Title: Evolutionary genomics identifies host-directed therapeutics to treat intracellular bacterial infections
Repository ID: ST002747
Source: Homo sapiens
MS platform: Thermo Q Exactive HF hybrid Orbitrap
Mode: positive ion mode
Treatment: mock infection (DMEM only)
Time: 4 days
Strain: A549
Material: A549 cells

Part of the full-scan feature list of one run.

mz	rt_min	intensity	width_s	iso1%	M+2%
791.6077	5.71	2.0e6	4	-	-
786.2024	5.72	7.9e6	6	-	-
1559.2054	5.72	3.5e6	5	-	-
788.0241	5.73	3.3e6	7	-	-
786.2482	5.73	3.3e6	4	43	-
786.9361	5.73	2.1e6	2	-	-
521.5124	5.74	8.7e6	5	-	-
785.3315	5.74	4.3e6	5	45	-
788.8594	5.74	3.1e6	5	-	-
393.0420	5.74	1.7e6	3	-	-
393.0543	5.74	1.4e6	4	-	-
1528.1330	5.74	9.9e6	6	114	-
887.7222	5.74	3.0e6	6	-	-
780.4368	5.74	2.1e6	3	-	-
792.7988	5.75	2.5e6	5	-	-
264.2682	5.75	1.7e6	3	-	-
393.2931	5.75	1.6e6	4	-	-
393.3058	5.75	1.4e6	4	-	-
782.6059	5.76	8.8e6	10	42	-
787.5355	5.76	8.7e6	5	-	-
844.6541	5.76	2.6e6	8	-	-
780.4754	5.76	2.3e6	4	-	-
864.6396	5.76	2.3e6	8	-	-
795.5723	5.76	2.2e6	5	-	-
674.5111	5.76	2.2e6	5	-	-
826.6225	5.76	1.4e6	2	-	-
1534.1827	5.76	7.5e6	6	-	-
1562.1563	5.76	4.0e6	5	121	-
1524.1405	5.76	3.0e6	4	133	-
787.9920	5.76	2.4e6	4	-	-
814.5593	5.76	1.9e6	10	-	-
703.5450	5.76	1.7e6	6	-	-
734.6264	5.77	3.9e6	4	-	-
756.5902	5.78	6.0e6	12	50	-
1510.1106	5.78	5.6e6	6	104	-
808.5819	5.78	3.1e6	11	-	-
1508.1626	5.78	2.9e6	5	-	-
1489.1314	5.78	2.5e6	9	-	-
1535.1843	5.78	7.8e6	5	-	-
808.6214	5.78	4.1e6	9	-	-
888.7235	5.78	2.0e6	9	-	-
777.5626	5.79	1.0e7	8	-	-
1582.2107	5.79	8.2e6	10	-	-
733.6237	5.79	7.5e6	4	-	-
631.5656	5.79	6.0e6	6	40	-
891.5971	5.79	4.7e6	6	52	-
759.5727	5.79	1.6e6	8	-	-
874.7081	5.79	1.6e6	4	-	-
702.5414	5.80	6.0e6	5	-	-
1529.1609	5.80	4.1e6	2	-	-
802.5734	5.80	3.6e6	4	-	-
1518.0872	5.80	3.2e6	2	-	-
840.5744	5.80	2.1e6	3	-	-
757.6244	5.80	2.0e6	2	-	-
814.6669	5.80	1.8e6	2	-	-
728.6031	5.80	1.6e6	3	-	-
809.5867	5.80	1.6e6	3	-	-
609.5242	5.80	1.2e6	2	-	-
1478.1176	5.80	5.9e6	5	-	-
1583.2167	5.81	6.5e6	8	-	-
1468.0738	5.82	7.0e6	2	73	67
888.6472	5.82	5.2e6	5	68	-
764.5589	5.82	2.0e6	10	-	-
785.5879	5.82	1.7e6	5	-	-
354.2848	5.82	1.6e6	2	-	-
1585.2158	5.82	1.5e6	3	-	-
1526.1466	5.82	1.5e6	5	-	-
811.6510	5.82	1.2e6	4	-	-
1580.1977	5.82	7.1e6	4	102	-
1479.1215	5.82	5.7e6	5	54	-
582.5094	5.82	3.9e6	4	61	-
758.5696	5.82	2.9e6	18	-	-
733.5572	5.82	2.3e6	7	-	-
803.5775	5.82	2.3e6	4	-	-
845.6570	5.82	1.6e6	4	-	-
1542.1794	5.83	1.9e6	2	-	-
1560.1995	5.84	8.1e6	5	100	-
688.5272	5.84	8.0e6	4	49	-
1444.0727	5.84	6.8e6	3	96	51
809.6553	5.84	6.0e6	10	52	-
1508.0816	5.84	5.1e6	5	100	-
1586.2060	5.84	2.1e6	4	105	-
1570.2064	5.84	1.8e6	3	-	-
805.5779	5.84	1.7e6	4	-	-
1550.1435	5.84	1.5e6	4	-	-
739.5466	5.84	7.9e6	4	-	-
1513.1386	5.84	7.2e6	6	-	-
1496.0968	5.84	3.1e6	6	-	-
1471.0910	5.84	2.3e6	7	-	-
482.4933	5.84	2.3e6	4	-	-
564.5346	5.84	1.9e6	4	-	-
805.6433	5.84	1.9e6	4	-	-
1516.1616	5.84	1.9e6	4	-	-
1456.0729	5.84	1.9e6	3	123	-
1418.0570	5.84	1.5e6	4	-	-
1492.1496	5.85	4.9e6	4	74	-
1534.0961	5.85	2.4e6	3	127	-
818.5761	5.85	2.4e6	4	-	-
819.6543	5.85	1.7e6	4	-	-
757.5576	5.85	1.5e6	7	-	-
824.6140	5.86	8.3e6	13	70	-
740.5536	5.86	2.7e6	5	-	-
1462.0788	5.87	8.7e6	4	87	45
1580.1640	5.87	6.7e6	5	112	-
1494.0831	5.87	4.6e6	6	97	-
1559.1024	5.87	3.9e6	5	-	-
1528.1297	5.87	3.7e6	5	107	-
1483.9271	5.87	1.3e6	2	116	-
1472.0951	5.87	1.3e6	4	-	-
1556.1741	5.88	1.0e7	4	-	-
1542.1394	5.88	5.0e6	4	81	-
1436.1342	5.88	4.3e6	2	-	-
629.5418	5.88	1.8e6	4	-	-
917.6105	5.88	2.1e6	6	-	-
855.6578	5.89	2.2e6	5	-	-
768.9490	5.90	1.7e6	3	-	-
1497.1043	5.90	1.6e6	3	-	-
1560.1016	5.90	1.5e6	6	-	-
1462.1498	5.90	6.1e6	3	89	-
1558.0985	5.90	3.5e6	5	-	-
657.5816	5.90	2.0e6	6	-	-
768.1684	5.90	2.0e6	3	-	-
850.6316	5.90	2.0e6	10	-	-
1520.0972	5.90	1.9e6	5	107	-
863.6347	5.91	6.3e6	7	-	-
869.6737	5.91	3.3e6	4	62	-
1562.1210	5.91	2.8e6	5	113	-
846.6361	5.91	2.3e6	4	-	-
918.6137	5.91	8.8e5	4	-	-
603.5343	5.92	6.6e6	7	55	-
1564.1702	5.92	4.9e6	7	110	-
1566.1994	5.92	3.6e6	3	96	-
936.6431	5.92	3.0e6	5	-	-
769.7622	5.92	1.6e6	3	-	-
856.6610	5.92	1.6e6	4	-	-
769.3793	5.92	1.2e6	2	-	-
745.7418	5.93	2.2e6	4	-	-
743.4227	5.93	2.2e6	4	-	-
744.9669	5.93	2.3e6	4	-	-
301.7965	5.94	8.8e6	8	-	-
1556.1978	5.94	8.7e6	4	-	-
1566.2175	5.94	4.3e6	2	79	62
724.6018	5.94	3.7e6	5	-	-
797.5797	5.94	1.7e6	5	-	-
1540.2061	5.95	1.1e7	5	110	-
301.7866	5.95	7.7e6	6	-	-
1263.8286	5.95	3.9e6	4	65	-
1480.1679	5.95	2.0e6	3	91	-
638.6559	5.95	1.8e6	5	-	-
1496.1905	5.95	2.7e6	3	-	-
1534.1033	5.95	2.1e6	4	-	-
837.6200	5.96	1.1e7	5	-	-
1463.0917	5.96	4.8e6	3	-	-
721.6898	5.96	4.7e6	4	44	-
720.9418	5.96	4.2e6	4	49	-
1545.2025	5.96	3.7e6	6	-	-
719.4806	5.96	3.2e6	4	-	-
720.2208	5.96	3.0e6	4	-	-
742.5718	5.96	2.2e6	3	-	-
720.2569	5.96	2.0e6	4	-	-
702.5417	5.96	1.2e6	3	-	-
804.5744	5.97	5.0e6	3	53	-
1438.1206	5.97	4.7e6	3	110	-
777.6091	5.97	4.5e6	12	-	-
764.6126	5.97	1.8e6	5	-	-
540.5354	5.98	4.3e6	5	-	-
1557.1844	5.98	3.4e6	3	-	-
541.5389	5.98	3.3e6	3	-	-
1507.1858	5.99	5.1e6	7	45	-
1538.1531	6.00	5.9e6	6	-	-
1496.1213	6.00	5.7e6	6	96	-
779.5691	6.00	2.9e6	2	-	-
1520.1116	6.00	2.4e6	4	-	-
715.5474	6.00	2.3e6	8	-	-
1444.0727	6.00	2.3e6	2	94	-
802.6211	6.00	1.0e7	9	-	-
1446.1267	6.00	1.0e7	3	82	43
1383.0357	6.00	2.6e6	2	-	-
1523.1573	6.01	8.4e6	5	-	-
746.9294	6.01	2.6e6	7	-	-
608.5251	6.01	2.4e6	21	-	-
747.7623	6.02	4.9e6	7	-	-
1527.1599	6.02	2.2e6	6	-	-
1342.9262	6.02	9.1e6	4	72	40
745.4320	6.02	3.8e6	2	59	-
1502.0937	6.02	3.7e6	3	117	-
1565.1718	6.02	1.9e6	3	-	-
1452.0791	6.03	8.6e6	5	103	59
1470.0906	6.03	7.8e6	5	91	-
1522.1487	6.03	7.1e6	5	-	-
585.5245	6.03	4.2e6	5	53	-
746.9993	6.03	3.7e6	5	-	-
727.5865	6.03	1.9e6	2	-	-
373.0451	6.03	1.8e6	4	-	-
373.0566	6.03	1.4e6	4	-	-
1548.2160	6.04	3.7e6	5	-	-
736.5434	6.04	3.1e6	7	52	-
780.5732	6.04	2.7e6	5	-	-
327.0778	6.04	2.2e6	5	-	-
1493.3007	6.04	1.2e6	3	-	-
